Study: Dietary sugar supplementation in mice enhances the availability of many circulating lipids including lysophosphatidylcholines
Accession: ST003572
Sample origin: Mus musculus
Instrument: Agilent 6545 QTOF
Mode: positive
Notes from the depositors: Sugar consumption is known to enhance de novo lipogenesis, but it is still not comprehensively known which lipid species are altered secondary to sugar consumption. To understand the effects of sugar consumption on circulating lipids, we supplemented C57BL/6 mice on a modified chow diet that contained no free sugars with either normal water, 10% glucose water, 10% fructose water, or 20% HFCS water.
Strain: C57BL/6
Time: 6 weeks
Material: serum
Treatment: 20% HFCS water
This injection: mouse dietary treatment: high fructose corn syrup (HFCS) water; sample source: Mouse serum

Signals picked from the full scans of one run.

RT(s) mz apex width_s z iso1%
77 485.4 6.6e3 4 1 29
77 384.8 5.3e3 4 1 13
77 160.1 7.6e3 2 - -
77 1149.3 3.9e3 4 1 36
78 990.4 4.9e3 4 1 36
78 973.3 4.2e3 4 1 40
78 205.1 4.1e3 2 - -
78 166.1 3.4e3 3 - -
78 161.1 3.3e3 1 - -
79 258.1 2.3e5 3 1 6
79 162.1 4.6e4 2 1 4
79 184.1 1.1e4 3 1 9
80 160.1 1.1e5 2 1 7
80 162.1 6.2e4 3 1 7
80 316.2 1.1e4 2 - -
80 218.1 2.8e3 3 1 19
81 204.1 1.6e5 4 1 7
81 202.2 1.0e4 4 1 13
81 192.2 8.6e3 4 1 12
81 432.3 6.2e3 2 1 22
81 166.1 3.6e3 3 1 13
81 174.1 3.1e3 3 1 12
82 393.2 6.5e3 2 - -
82 652.4 3.1e3 3 - -
82 280.1 1.8e4 3 1 9
82 327.2 6.1e3 2 - -
82 481.3 4.5e3 2 - -
82 221.0 3.6e3 3 1 16
82 218.1 2.8e3 4 - -
83 608.4 4.9e3 7 1 29
83 257.1 2.9e3 3 1 19
83 564.4 6.3e3 6 1 29
83 652.4 2.9e3 4 1 38
85 476.3 1.2e4 7 - -
85 520.3 8.8e3 7 1 23
85 481.3 6.4e3 3 1 22
85 525.3 4.3e3 5 1 25
85 349.2 2.3e4 3 1 14
85 393.2 1.5e4 4 1 15
85 432.3 1.4e4 6 1 20
85 437.2 9.5e3 4 1 17
86 305.2 3.7e4 3 1 11
86 316.2 2.6e4 3 1 17
86 388.3 1.7e4 6 1 17
86 327.2 1.6e4 5 1 16
86 344.2 1.5e4 5 1 14
86 371.2 6.1e3 7 1 22
87 261.1 3.2e4 3 1 1
87 217.1 2.2e4 3 1 8
87 283.2 1.9e4 3 1 12
87 300.2 4.6e3 3 1 19
87 173.1 3.1e3 8 - -
87 409.2 3.1e3 3 1 21
87 262.1 2.9e3 4 1 19
87 177.1 2.7e3 7 1 16
87 239.1 1.0e4 3 1 11
87 365.2 4.7e3 4 1 17
87 321.1 4.5e3 3 1 16
87 195.1 4.0e3 3 - -
87 191.1 3.0e3 6 - -
88 277.1 3.5e3 3 1 16
92 599.4 3.1e4 3 1 27
92 215.1 2.8e3 2 - -
93 526.4 9.1e3 4 1 23
93 526.9 5.0e3 4 1 13
93 165.1 4.4e3 6 - -
93 882.6 3.4e3 4 1 48
94 441.8 8.3e3 4 1 17
94 442.3 4.6e3 4 1 9
95 728.4 3.9e3 5 1 39
95 772.5 3.0e3 5 1 42
96 684.4 4.5e3 5 1 34
96 640.4 3.9e3 5 1 32
96 215.1 3.1e3 3 1 16
96 430.2 6.2e3 7 1 23
96 596.4 3.2e3 6 1 32
103 331.2 3.0e3 8 1 22
104 309.2 3.4e3 4 1 18
105 226.2 2.8e3 5 1 20
107 389.3 2.8e3 3 - -
108 367.3 3.8e3 6 - -
108 384.3 4.2e3 6 1 21
108 451.2 3.2e3 8 - -
109 171.2 6.1e3 5 1 11
110 159.0 4.2e3 212 - -
111 583.4 3.1e3 8 1 27
115 474.3 9.7e4 2 - -
115 442.3 5.7e3 6 1 21
115 489.3 3.8e3 2 - -
116 352.9 3.2e3 208 - -
117 474.3 1.6e5 2 1 23
118 388.2 3.3e5 8 1 12
118 513.3 4.3e3 4 - -
118 503.3 4.2e3 6 1 25
118 370.2 4.1e3 8 - -
119 404.2 2.5e5 7 1 19
119 267.1 1.6e5 8 1 12
119 790.4 5.3e4 6 1 38
119 425.1 1.7e4 8 1 21
119 489.3 6.2e3 7 1 18
119 263.1 3.3e3 8 1 19
119 387.2 1.4e6 7 - -
119 431.2 3.1e4 10 1 22
119 281.1 2.3e4 8 1 16
119 460.3 7.3e3 5 1 28
119 601.4 3.8e3 12 1 29
119 579.9 3.0e3 11 - -
120 409.2 2.3e4 10 1 22
120 369.2 1.7e4 8 - -
120 249.1 6.2e3 8 - -
120 488.3 2.2e4 8 - -
120 795.3 5.2e3 7 - -
121 535.8 4.4e3 11 1 10
121 535.3 7.0e3 11 1 25
123 513.3 7.7e3 5 1 24
123 964.6 6.1e3 10 1 52
123 513.8 4.6e3 11 - -
123 1008.6 3.7e3 10 1 51
123 491.8 4.9e3 11 1 10
124 491.3 8.5e3 11 1 23
124 557.4 6.0e3 12 1 22
124 579.4 4.4e3 12 - -
124 500.4 3.9e3 8 1 27
124 557.9 3.8e3 11 1 14
124 920.6 1.0e4 10 1 49
124 469.3 8.5e3 9 - -
124 469.8 3.9e3 10 1 8
126 876.5 1.6e4 10 1 41
126 447.3 6.7e3 10 - -
126 447.8 3.7e3 9 - -
127 425.3 3.0e3 10 - -
127 832.5 2.2e4 10 1 40
130 788.5 3.0e4 9 1 36
130 744.5 3.2e4 9 1 36
130 274.3 3.0e3 7 - -
133 700.4 3.1e4 8 1 35
134 656.4 2.6e4 8 - -
134 172.2 5.4e3 5 1 11
136 657.4 8.5e3 9 - -
138 569.4 3.8e3 8 1 22
138 612.4 2.1e4 8 1 29
138 343.3 3.4e3 6 1 29
139 568.4 1.2e4 8 - -
141 524.3 6.9e3 8 1 30
142 480.3 3.0e3 3 - -
143 272.3 2.9e3 5 1 24
144 226.3 3.1e3 7 1 16
147 267.1 3.4e3 7 - -
148 387.2 9.9e3 8 - -
149 474.3 5.2e3 7 1 25
150 488.3 3.2e3 8 1 33
151 237.1 5.5e3 7 1 8
157 487.4 8.1e3 10 1 29
157 473.4 5.3e3 9 1 33
163 230.2 2.7e3 9 1 17
166 288.3 4.0e3 7 1 24
168 369.2 4.9e3 7 1 20
169 177.0 8.6e3 353 - -
169 456.3 3.5e3 7 1 31
169 280.2 3.9e3 6 1 21
171 219.2 3.2e3 7 1 19
172 327.1 4.5e3 7 1 19
176 653.4 4.8e3 12 - -
176 675.4 3.7e3 10 - -
176 653.9 3.7e3 12 - -
176 675.9 2.8e3 10 - -
178 631.4 6.8e3 12 1 33
180 609.9 5.9e3 13 1 13
180 631.9 5.2e3 12 - -
180 515.4 4.6e3 5 - -
180 588.4 3.3e3 12 - -
182 609.4 9.3e3 12 1 31
182 587.9 7.8e3 12 1 14
183 487.4 8.9e3 6 1 32
184 501.4 1.3e4 7 1 30
184 587.4 1.2e4 12 - -
184 566.4 3.6e3 7 - -
185 1112.7 4.8e3 10 1 57
185 487.4 8.4e3 5 1 34
186 542.3 4.8e4 7 1 53
186 565.4 1.5e4 11 - -
186 543.8 1.0e4 12 - -
186 565.9 9.2e3 12 - -
186 581.4 3.0e3 10 1 30
187 264.2 2.9e3 5 1 18
187 566.4 3.4e3 5 - -
188 521.8 1.1e4 11 1 10
188 1068.7 7.9e3 10 1 59
189 521.3 1.6e4 12 1 21
189 1024.6 1.4e4 11 1 53
189 559.4 3.3e3 10 1 26
190 500.3 3.0e3 8 - -
191 537.4 3.8e3 10 - -
192 499.3 1.4e4 11 - -
192 499.8 8.1e3 12 - -
193 980.6 2.3e4 10 1 52
194 477.3 1.0e4 11 1 20
194 477.8 5.9e3 10 1 11
194 515.4 4.3e3 10 - -
195 936.6 3.6e4 10 1 44
